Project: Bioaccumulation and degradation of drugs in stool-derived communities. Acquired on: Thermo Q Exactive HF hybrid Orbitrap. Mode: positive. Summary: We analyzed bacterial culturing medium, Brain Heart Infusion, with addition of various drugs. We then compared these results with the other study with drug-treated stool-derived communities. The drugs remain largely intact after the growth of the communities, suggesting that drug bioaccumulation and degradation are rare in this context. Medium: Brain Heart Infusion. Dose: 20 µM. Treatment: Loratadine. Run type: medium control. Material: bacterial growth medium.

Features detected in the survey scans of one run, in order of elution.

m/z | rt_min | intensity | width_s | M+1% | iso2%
435.2606 | 2.07 | 3.7e5 | 3 | - | -
429.2346 | 2.07 | 3.2e5 | 7 | - | -
171.1128 | 2.07 | 2.7e6 | 2 | - | -
140.0706 | 2.07 | 2.5e6 | 3 | - | -
113.0711 | 2.07 | 1.8e6 | 3 | - | -
192.0871 | 2.07 | 1.4e6 | 3 | - | -
174.1237 | 2.07 | 1.3e6 | 3 | - | -
155.1178 | 2.07 | 1.2e6 | 2 | - | -
282.1923 | 2.07 | 1.0e6 | 2 | - | -
151.0866 | 2.07 | 9.8e5 | 3 | - | -
359.2078 | 2.07 | 7.8e5 | 2 | - | -
154.1087 | 2.07 | 5.4e5 | 2 | - | -
273.1443 | 2.07 | 4.9e5 | 3 | - | -
243.0798 | 2.07 | 4.1e5 | 3 | - | -
678.4190 | 2.07 | 3.8e5 | 3 | - | -
240.1229 | 2.07 | 3.7e5 | 3 | - | -
126.0663 | 2.07 | 3.7e5 | 2 | - | -
252.1091 | 2.07 | 3.1e5 | 2 | - | -
316.1867 | 2.07 | 2.9e5 | 4 | - | -
210.1125 | 2.08 | 1.5e6 | 3 | - | -
172.0968 | 2.08 | 1.1e6 | 3 | - | -
239.0848 | 2.08 | 1.1e6 | 3 | - | -
238.1186 | 2.08 | 8.5e5 | 3 | - | -
270.2175 | 2.08 | 6.6e5 | 2 | - | -
532.3131 | 2.08 | 6.6e5 | 2 | - | -
106.0865 | 2.08 | 6.0e5 | 3 | - | -
708.4294 | 2.08 | 4.8e5 | 2 | - | -
150.0661 | 2.08 | 3.3e5 | 2 | - | -
352.1656 | 2.08 | 3.3e5 | 2 | - | -
126.0914 | 2.08 | 3.2e5 | 2 | - | -
314.0916 | 2.09 | 3.6e6 | 2 | 11 | -
273.1266 | 2.09 | 2.3e6 | 3 | - | -
377.1454 | 2.09 | 2.1e6 | 2 | - | -
415.2914 | 2.09 | 7.0e5 | 4 | - | -
143.1178 | 2.09 | 6.6e5 | 3 | - | -
414.2232 | 2.09 | 6.2e5 | 2 | - | -
251.1391 | 2.09 | 5.7e5 | 3 | - | -
288.1011 | 2.09 | 4.0e5 | 2 | - | -
388.2916 | 2.10 | 2.0e6 | 3 | - | -
176.1280 | 2.10 | 1.4e6 | 2 | - | -
319.1653 | 2.10 | 1.4e6 | 3 | 19 | -
252.1819 | 2.10 | 1.1e6 | 2 | - | -
337.2232 | 2.10 | 1.1e6 | 2 | - | -
147.0764 | 2.10 | 8.7e5 | 3 | - | -
447.2602 | 2.10 | 7.0e5 | 8 | - | -
90.0917 | 2.10 | 5.9e5 | 3 | - | -
218.1386 | 2.10 | 5.9e5 | 3 | - | -
459.2629 | 2.10 | 5.5e5 | 5 | - | -
643.3816 | 2.10 | 5.4e5 | 1 | - | -
355.1865 | 2.10 | 4.5e5 | 5 | - | -
244.1288 | 2.10 | 4.3e5 | 3 | - | -
499.3599 | 2.10 | 3.3e5 | 2 | - | -
238.1075 | 2.10 | 3.2e5 | 2 | - | -
102.0552 | 2.10 | 3.2e5 | 13 | - | -
132.1131 | 2.10 | 4.4e6 | 2 | - | -
241.1546 | 2.10 | 4.3e6 | 2 | 19 | -
485.3447 | 2.10 | 3.3e6 | 3 | 27 | -
231.1164 | 2.10 | 2.3e6 | 9 | - | -
159.1127 | 2.10 | 1.2e6 | 3 | - | -
199.1440 | 2.10 | 1.1e6 | 4 | - | -
226.1545 | 2.10 | 6.0e5 | 2 | - | -
154.0975 | 2.10 | 4.7e5 | 3 | - | -
400.2917 | 2.10 | 4.5e5 | 5 | - | -
214.1548 | 2.10 | 4.1e5 | 3 | - | -
205.0969 | 2.10 | 3.8e5 | 4 | - | -
269.0881 | 2.11 | 3.8e6 | 3 | 11 | -
564.3504 | 2.11 | 2.1e6 | 2 | 36 | -
213.0870 | 2.11 | 1.2e6 | 3 | - | -
215.1390 | 2.11 | 1.1e6 | 3 | - | -
576.3503 | 2.11 | 9.7e5 | 2 | - | -
739.4127 | 2.11 | 9.5e5 | 2 | - | -
82.0533 | 2.11 | 8.6e5 | 2 | - | -
172.1079 | 2.11 | 5.1e5 | 4 | - | -
280.1656 | 2.11 | 5.0e5 | 3 | - | -
407.2386 | 2.12 | 2.9e6 | 4 | 19 | -
110.0714 | 2.12 | 2.5e6 | 2 | - | -
503.1997 | 2.12 | 2.1e6 | 2 | - | -
443.2499 | 2.12 | 9.5e5 | 3 | - | -
449.2736 | 2.12 | 9.0e5 | 3 | - | -
256.2023 | 2.12 | 8.9e5 | 2 | - | -
465.2474 | 2.12 | 8.1e5 | 2 | - | -
673.3184 | 2.12 | 7.4e5 | 3 | - | -
790.4128 | 2.12 | 6.9e5 | 7 | - | -
314.1788 | 2.12 | 5.2e5 | 4 | - | -
134.1175 | 2.12 | 5.0e5 | 2 | - | -
81.0457 | 2.12 | 4.8e5 | 3 | - | -
69.7057 | 2.12 | 4.2e5 | 3 | - | -
249.1601 | 2.12 | 3.9e5 | 6 | - | -
217.1080 | 2.12 | 3.8e5 | 7 | - | -
305.1495 | 2.12 | 3.5e5 | 3 | - | -
143.0815 | 2.12 | 3.3e5 | 4 | - | -
419.2319 | 2.12 | 3.0e5 | 3 | - | -
238.1914 | 2.12 | 2.6e6 | 2 | 15 | -
234.1127 | 2.12 | 1.7e6 | 2 | - | -
562.3346 | 2.12 | 1.5e6 | 2 | - | -
150.0775 | 2.12 | 9.0e5 | 2 | - | -
271.1649 | 2.12 | 8.6e5 | 4 | - | -
247.1288 | 2.12 | 5.7e5 | 4 | - | -
650.3342 | 2.12 | 3.8e5 | 4 | - | -
169.0971 | 2.13 | 2.6e6 | 3 | 9 | -
282.1923 | 2.13 | 1.1e6 | 2 | - | -
287.1710 | 2.13 | 6.8e5 | 2 | - | -
233.1032 | 2.13 | 6.8e5 | 2 | - | -
234.1055 | 2.13 | 6.6e5 | 3 | - | -
350.2071 | 2.13 | 6.3e5 | 3 | - | -
159.0917 | 2.13 | 6.0e5 | 1 | - | -
69.7046 | 2.13 | 5.8e5 | 4 | - | -
282.1814 | 2.13 | 5.0e5 | 2 | - | -
482.2972 | 2.13 | 4.8e5 | 2 | - | -
665.3055 | 2.13 | 3.9e5 | 2 | - | -
394.2336 | 2.13 | 3.9e5 | 3 | - | -
156.8352 | 2.13 | 3.3e5 | 4 | - | -
140.0898 | 2.14 | 4.4e6 | 2 | - | -
357.2285 | 2.14 | 3.8e6 | 2 | 26 | -
195.1605 | 2.14 | 2.9e6 | 2 | - | -
83.0495 | 2.14 | 2.3e6 | 2 | - | -
344.1816 | 2.14 | 1.4e6 | 2 | - | -
207.1129 | 2.14 | 1.1e6 | 2 | - | -
137.0710 | 2.14 | 7.6e5 | 3 | - | -
67.5473 | 2.14 | 7.3e5 | 3 | - | -
694.4128 | 2.14 | 6.4e5 | 3 | - | -
431.2321 | 2.14 | 6.3e5 | 6 | - | -
67.5485 | 2.14 | 5.8e5 | 2 | - | -
226.1184 | 2.14 | 5.7e5 | 3 | - | -
544.3128 | 2.14 | 5.4e5 | 2 | - | -
285.1556 | 2.14 | 4.4e5 | 1 | - | -
304.1767 | 2.14 | 3.9e6 | 2 | - | -
324.1455 | 2.14 | 2.7e6 | 2 | - | -
224.1757 | 2.14 | 2.1e6 | 2 | - | -
297.1266 | 2.14 | 1.8e6 | 3 | - | -
273.1447 | 2.14 | 6.6e5 | 2 | - | -
214.1071 | 2.14 | 6.4e5 | 3 | - | -
528.2483 | 2.15 | 1.4e6 | 3 | - | -
649.3320 | 2.15 | 9.7e5 | 4 | - | -
754.4488 | 2.15 | 6.9e5 | 2 | - | -
118.0976 | 2.15 | 5.9e5 | 2 | - | -
271.1887 | 2.15 | 4.2e5 | 3 | - | -
294.1672 | 2.16 | 1.8e6 | 2 | - | -
335.0437 | 2.16 | 1.4e6 | 2 | - | -
242.1132 | 2.16 | 1.2e6 | 4 | - | -
235.1446 | 2.16 | 1.2e6 | 3 | - | -
217.1544 | 2.16 | 7.5e5 | 2 | - | -
550.3362 | 2.16 | 7.3e5 | 3 | - | -
386.2758 | 2.16 | 6.3e5 | 5 | - | -
507.2090 | 2.16 | 6.3e5 | 4 | - | -
680.3971 | 2.16 | 6.1e5 | 2 | - | -
253.1184 | 2.16 | 4.7e5 | 5 | - | -
396.2239 | 2.16 | 4.0e5 | 2 | - | -
297.1809 | 2.16 | 2.9e5 | 3 | - | -
293.1720 | 2.17 | 3.6e6 | 2 | - | -
725.3983 | 2.17 | 3.3e6 | 2 | 51 | -
90.0553 | 2.17 | 2.8e6 | 13 | - | -
257.1007 | 2.17 | 2.2e6 | 2 | - | -
235.0966 | 2.17 | 1.9e6 | 5 | - | -
110.0715 | 2.17 | 1.9e6 | 3 | - | -
117.1024 | 2.17 | 1.1e6 | 3 | - | -
202.1550 | 2.17 | 1.0e6 | 3 | - | -
479.2865 | 2.17 | 8.6e5 | 3 | - | -
673.4036 | 2.17 | 7.7e5 | 3 | - | -
273.0746 | 2.17 | 7.4e5 | 2 | - | -
346.1608 | 2.17 | 7.2e5 | 2 | - | -
207.1238 | 2.17 | 6.7e5 | 3 | - | -
461.2731 | 2.17 | 5.1e5 | 1 | - | -
529.2424 | 2.17 | 4.8e5 | 2 | - | -
630.3615 | 2.17 | 4.3e5 | 5 | - | -
497.3447 | 2.17 | 4.1e5 | 5 | - | -
122.8197 | 2.17 | 3.6e5 | 3 | - | -
791.4158 | 2.17 | 3.4e5 | 7 | - | -
546.3271 | 2.17 | 3.2e5 | 3 | - | -
524.3443 | 2.17 | 2.6e6 | 3 | 29 | -
549.3399 | 2.17 | 1.2e6 | 2 | - | -
126.0663 | 2.17 | 1.2e6 | 4 | - | -
76.0761 | 2.17 | 1.2e6 | 2 | - | -
513.2687 | 2.17 | 1.1e6 | 2 | - | -
374.2760 | 2.17 | 8.1e5 | 2 | - | -
413.2753 | 2.17 | 7.6e5 | 5 | - | -
196.1161 | 2.17 | 5.3e5 | 5 | - | -
171.1128 | 2.17 | 4.5e5 | 8 | - | -
271.1401 | 2.17 | 4.4e5 | 4 | - | -
170.0811 | 2.17 | 4.3e5 | 3 | - | -
414.1871 | 2.17 | 4.2e5 | 5 | - | -
385.2080 | 2.17 | 3.3e5 | 5 | - | -
221.1034 | 2.18 | 2.4e6 | 2 | - | -
386.1684 | 2.18 | 2.1e6 | 2 | - | -
581.3658 | 2.18 | 1.9e6 | 2 | - | -
173.1285 | 2.18 | 1.8e6 | 3 | - | -
229.1548 | 2.18 | 1.8e6 | 3 | - | -
631.3197 | 2.18 | 1.6e6 | 2 | - | -
282.1562 | 2.18 | 1.3e6 | 2 | - | -
657.3972 | 2.18 | 1.2e6 | 3 | 36 | -
326.1710 | 2.18 | 1.1e6 | 7 | - | -
399.2598 | 2.18 | 9.6e5 | 5 | 34 | -
422.2400 | 2.18 | 9.0e5 | 3 | - | -
158.0963 | 2.18 | 7.7e5 | 2 | - | -
732.4658 | 2.18 | 7.3e5 | 2 | - | -
401.2760 | 2.18 | 5.0e5 | 4 | - | -
220.1081 | 2.18 | 4.0e5 | 5 | - | -
425.2759 | 2.18 | 3.7e5 | 3 | - | -
255.1336 | 2.18 | 3.5e5 | 5 | - | -
445.3022 | 2.18 | 3.2e5 | 3 | - | -
580.3108 | 2.18 | 3.1e5 | 2 | - | -
393.2356 | 2.19 | 4.0e6 | 2 | - | -
276.1707 | 2.19 | 3.1e6 | 2 | - | -
225.1597 | 2.19 | 1.1e6 | 3 | - | -
305.1500 | 2.19 | 1.0e6 | 2 | - | -
602.3658 | 2.19 | 9.4e5 | 3 | - | -
315.1916 | 2.19 | 7.7e5 | 2 | - | -
616.3817 | 2.19 | 5.1e5 | 2 | - | -
60.5459 | 2.19 | 4.7e5 | 3 | - | -
253.1542 | 2.19 | 4.6e5 | 4 | - | -
243.1833 | 2.19 | 4.3e5 | 5 | - | -
60.5469 | 2.19 | 3.8e5 | 3 | - | -
498.3287 | 2.19 | 3.7e5 | 3 | - | -
415.2186 | 2.19 | 3.7e5 | 3 | - | -
229.0641 | 2.19 | 3.2e6 | 3 | 10 | -
207.0877 | 2.19 | 2.8e6 | 2 | - | -
360.1948 | 2.19 | 2.4e6 | 8 | 21 | -
303.1062 | 2.19 | 2.2e6 | 2 | - | -
638.3871 | 2.19 | 1.8e6 | 2 | 37 | -
548.2575 | 2.19 | 1.4e6 | 2 | - | -
259.1653 | 2.19 | 9.1e5 | 2 | - | -
433.2447 | 2.19 | 7.8e5 | 4 | 26 | -
442.2657 | 2.19 | 7.5e5 | 2 | - | -
399.2727 | 2.19 | 6.7e5 | 2 | - | -
321.1446 | 2.19 | 6.5e5 | 2 | - | -
419.1901 | 2.19 | 6.3e5 | 2 | - | -
170.0924 | 2.19 | 6.0e5 | 2 | - | -
414.2349 | 2.19 | 5.5e5 | 2 | - | -
618.3612 | 2.19 | 5.5e5 | 2 | - | -
519.2928 | 2.19 | 5.0e5 | 2 | - | -
181.0719 | 2.19 | 4.8e5 | 2 | - | -
317.1709 | 2.19 | 4.4e5 | 2 | - | -
219.1240 | 2.19 | 4.4e5 | 2 | - | -
436.2192 | 2.19 | 4.4e5 | 2 | - | -
724.4003 | 2.19 | 4.3e5 | 4 | - | -
228.0688 | 2.19 | 4.2e5 | 2 | - | -
835.4917 | 2.19 | 3.9e5 | 2 | - | -
289.2234 | 2.19 | 3.8e5 | 2 | - | -
314.1491 | 2.19 | 3.6e5 | 5 | - | -
253.1006 | 2.19 | 3.3e5 | 2 | - | -
339.1664 | 2.19 | 3.1e5 | 4 | - | -
213.1233 | 2.20 | 4.0e6 | 3 | 12 | -
455.2614 | 2.20 | 3.7e6 | 2 | 18 | -
115.0868 | 2.20 | 3.0e6 | 2 | - | -
251.1139 | 2.20 | 3.0e6 | 2 | - | -
185.1284 | 2.20 | 2.0e6 | 3 | 10 | -
376.1603 | 2.20 | 1.5e6 | 2 | - | -
153.0539 | 2.20 | 1.5e6 | 2 | - | -
258.1085 | 2.20 | 1.4e6 | 2 | - | -
268.1040 | 2.20 | 1.2e6 | 3 | - | -
181.0971 | 2.20 | 1.2e6 | 3 | - | -
461.3334 | 2.20 | 1.1e6 | 2 | - | -
378.1657 | 2.20 | 1.1e6 | 2 | - | -
210.1600 | 2.20 | 1.0e6 | 2 | - | -
428.2506 | 2.20 | 9.2e5 | 2 | - | -
346.2336 | 2.20 | 8.3e5 | 4 | - | -
355.1613 | 2.20 | 7.2e5 | 2 | - | -
302.1709 | 2.20 | 6.9e5 | 3 | - | -
441.2460 | 2.20 | 6.6e5 | 2 | - | -
241.1546 | 2.20 | 6.5e5 | 4 | - | -
210.1103 | 2.20 | 6.5e5 | 2 | - | -
240.1229 | 2.20 | 6.3e5 | 3 | - | -
172.9563 | 2.20 | 6.2e5 | 3 | - | -
210.1353 | 2.20 | 6.0e5 | 2 | - | -
441.2231 | 2.20 | 5.8e5 | 5 | - | -
379.1978 | 2.20 | 5.3e5 | 2 | - | -
99.3006 | 2.20 | 5.3e5 | 2 | - | -
135.0302 | 2.20 | 5.2e5 | 2 | - | -
349.1755 | 2.20 | 4.9e5 | 3 | - | -
99.3026 | 2.20 | 4.2e5 | 2 | - | -
720.3812 | 2.20 | 4.0e5 | 3 | - | -
153.0407 | 2.20 | 3.7e5 | 2 | - | -
119.0898 | 2.20 | 3.6e5 | 25 | - | -
62.0357 | 2.20 | 3.6e5 | 2 | - | -
228.1345 | 2.20 | 3.2e5 | 5 | - | -
435.1644 | 2.20 | 3.1e5 | 2 | - | -
304.1659 | 2.21 | 4.1e6 | 2 | 17 | -
404.1329 | 2.21 | 2.4e6 | 2 | - | -
239.1390 | 2.21 | 2.0e6 | 3 | 12 | -
604.3454 | 2.21 | 1.7e6 | 2 | 38 | -
271.1651 | 2.21 | 1.4e6 | 2 | - | -
225.0871 | 2.21 | 1.2e6 | 2 | - | -
88.0761 | 2.21 | 1.2e6 | 3 | - | -
240.1706 | 2.21 | 1.2e6 | 2 | - | -
335.1458 | 2.21 | 1.1e6 | 2 | - | -
236.1758 | 2.21 | 1.0e6 | 2 | - | -
547.2975 | 2.21 | 9.8e5 | 2 | 25 | -
140.0819 | 2.21 | 9.6e5 | 2 | - | -
358.2083 | 2.21 | 7.6e5 | 2 | - | -
185.0920 | 2.21 | 7.4e5 | 3 | - | -
182.0812 | 2.21 | 7.3e5 | 3 | - | -
258.1336 | 2.21 | 6.9e5 | 3 | - | -
259.1290 | 2.21 | 5.9e5 | 3 | - | -
145.1336 | 2.21 | 5.6e5 | 2 | - | -
351.2024 | 2.21 | 4.8e5 | 3 | - | -
236.0588 | 2.21 | 4.3e5 | 3 | - | -
123.0554 | 2.21 | 4.1e5 | 4 | - | -
266.1134 | 2.21 | 3.7e5 | 2 | - | -
314.2074 | 2.21 | 3.7e5 | 2 | - | -
478.2748 | 2.21 | 3.2e5 | 4 | - | -
484.2767 | 2.21 | 3.1e5 | 3 | - | -
188.0376 | 2.21 | 3.0e5 | 2 | - | -
689.4345 | 2.21 | 2.5e6 | 3 | 37 | 9
358.1428 | 2.21 | 2.1e6 | 4 | 18 | -
235.0747 | 2.21 | 1.7e6 | 3 | - | -
209.1285 | 2.21 | 1.2e6 | 5 | - | -
484.3127 | 2.21 | 7.1e5 | 2 | - | -
429.2344 | 2.21 | 6.9e5 | 3 | - | -
279.6680 | 2.21 | 6.1e5 | 2 | - | -
232.1291 | 2.21 | 5.7e5 | 3 | - | -
250.1186 | 2.21 | 4.8e5 | 3 | - | -
199.1078 | 2.21 | 4.7e5 | 5 | - | -
183.0765 | 2.21 | 4.1e5 | 4 | - | -
189.1234 | 2.21 | 3.6e5 | 4 | - | -
275.1237 | 2.21 | 3.4e5 | 2 | - | -
243.1340 | 2.21 | 3.2e5 | 4 | - | -
273.1558 | 2.21 | 3.1e5 | 2 | - | -
344.1815 | 2.22 | 2.4e6 | 2 | 17 | -
345.2211 | 2.22 | 1.5e6 | 2 | 35 | -
225.1234 | 2.22 | 1.3e6 | 2 | 21 | -
317.1819 | 2.22 | 9.7e5 | 3 | - | -
193.0972 | 2.22 | 5.8e5 | 2 | - | -
257.1497 | 2.22 | 5.3e5 | 4 | - | -
132.5721 | 2.22 | 4.3e5 | 2 | - | -
653.3391 | 2.22 | 4.3e5 | 2 | 46 | -
483.2874 | 2.22 | 3.3e5 | 2 | - | -
132.5752 | 2.22 | 3.0e5 | 2 | - | -
338.1822 | 2.23 | 2.1e6 | 2 | 14 | -
419.2320 | 2.23 | 1.7e6 | 2 | 26 | -
233.1033 | 2.23 | 1.7e6 | 2 | - | -
203.1293 | 2.23 | 9.4e5 | 2 | - | -
232.1675 | 2.23 | 6.1e5 | 5 | - | -
228.1231 | 2.23 | 5.7e5 | 2 | - | -
291.1340 | 2.23 | 3.4e5 | 2 | - | -
343.1876 | 2.24 | 2.9e6 | 2 | 17 | 14
711.0700 | 2.24 | 2.3e6 | 2 | - | -
717.0613 | 2.24 | 1.2e6 | 3 | - | -
329.1497 | 2.24 | 9.2e5 | 3 | 24 | -
474.2348 | 2.24 | 6.6e5 | 2 | 28 | -
162.0762 | 2.24 | 5.8e5 | 3 | - | -
226.1184 | 2.24 | 4.6e5 | 3 | - | -
338.0503 | 2.24 | 4.3e5 | 3 | - | -
444.0567 | 2.24 | 3.8e5 | 2 | - | -
136.0757 | 2.24 | 3.6e5 | 6 | - | -
499.0571 | 2.24 | 3.1e5 | 2 | - | -
272.1238 | 2.24 | 3.0e5 | 4 | - | -
713.0668 | 2.24 | 2.5e6 | 3 | 12 | 76
132.0656 | 2.24 | 2.3e6 | 2 | - | -
63.5394 | 2.24 | 2.1e6 | 2 | - | -
709.0730 | 2.24 | 1.1e6 | 3 | - | -
334.1395 | 2.24 | 5.4e5 | 2 | - | -
719.0582 | 2.24 | 5.2e5 | 2 | - | -
446.0540 | 2.24 | 4.5e5 | 3 | - | -
202.0822 | 2.25 | 2.6e6 | 2 | - | -
247.1078 | 2.25 | 2.0e6 | 2 | - | -
146.0811 | 2.25 | 1.5e6 | 2 | - | -
279.0976 | 2.25 | 1.2e6 | 2 | - | -
185.0556 | 2.25 | 1.0e6 | 2 | - | -
281.1131 | 2.25 | 3.1e5 | 2 | - | -
160.1081 | 2.26 | 2.4e6 | 2 | - | -
74.0969 | 2.26 | 1.8e6 | 4 | - | -
490.2760 | 2.26 | 1.3e6 | 3 | - | -
375.1912 | 2.26 | 1.2e6 | 2 | - | -
332.1275 | 2.26 | 8.5e5 | 2 | - | -
264.1456 | 2.26 | 8.2e5 | 2 | - | -
86.9089 | 2.26 | 6.3e5 | 2 | - | -
130.0500 | 2.26 | 5.9e5 | 4 | - | -
213.0868 | 2.26 | 4.9e5 | 2 | - | -
167.1179 | 2.26 | 4.6e5 | 2 | - | -
496.2762 | 2.26 | 3.4e5 | 2 | - | -
273.1918 | 2.26 | 2.2e6 | 2 | - | -
157.1084 | 2.26 | 1.6e6 | 2 | - | -
63.7904 | 2.26 | 1.4e6 | 2 | - | -
159.1242 | 2.26 | 1.3e6 | 2 | - | -
336.1919 | 2.26 | 1.1e6 | 6 | - | -
253.0307 | 2.26 | 9.3e5 | 2 | - | -
63.7915 | 2.26 | 9.2e5 | 2 | - | -
371.1927 | 2.26 | 7.1e5 | 2 | - | -
256.1296 | 2.26 | 5.9e5 | 2 | - | -
288.1557 | 2.26 | 5.6e5 | 2 | - | -
321.1559 | 2.26 | 5.1e5 | 2 | - | -
249.1238 | 2.26 | 5.0e5 | 1 | - | -
427.2067 | 2.26 | 4.8e5 | 4 | - | -
237.1346 | 2.26 | 3.8e5 | 2 | - | -
159.1129 | 2.26 | 3.6e5 | 2 | - | -
368.2179 | 2.26 | 3.5e5 | 4 | - | -
445.3015 | 2.26 | 3.3e5 | 3 | - | -
459.2607 | 2.26 | 3.2e5 | 2 | - | -
141.1023 | 2.27 | 4.1e6 | 2 | - | -
227.1391 | 2.27 | 3.4e6 | 2 | 12 | -
216.0979 | 2.27 | 2.9e6 | 4 | - | -
408.2244 | 2.27 | 2.3e6 | 2 | - | -
102.1280 | 2.27 | 1.9e6 | 4 | - | -
196.0968 | 2.27 | 1.6e6 | 3 | - | -
287.1715 | 2.27 | 1.3e6 | 2 | - | -
217.1181 | 2.27 | 1.1e6 | 2 | - | -
223.1076 | 2.27 | 5.7e5 | 2 | - | -
180.1019 | 2.27 | 5.0e5 | 2 | - | -
260.1429 | 2.28 | 4.3e6 | 2 | - | -
229.0642 | 2.28 | 4.0e6 | 2 | - | -
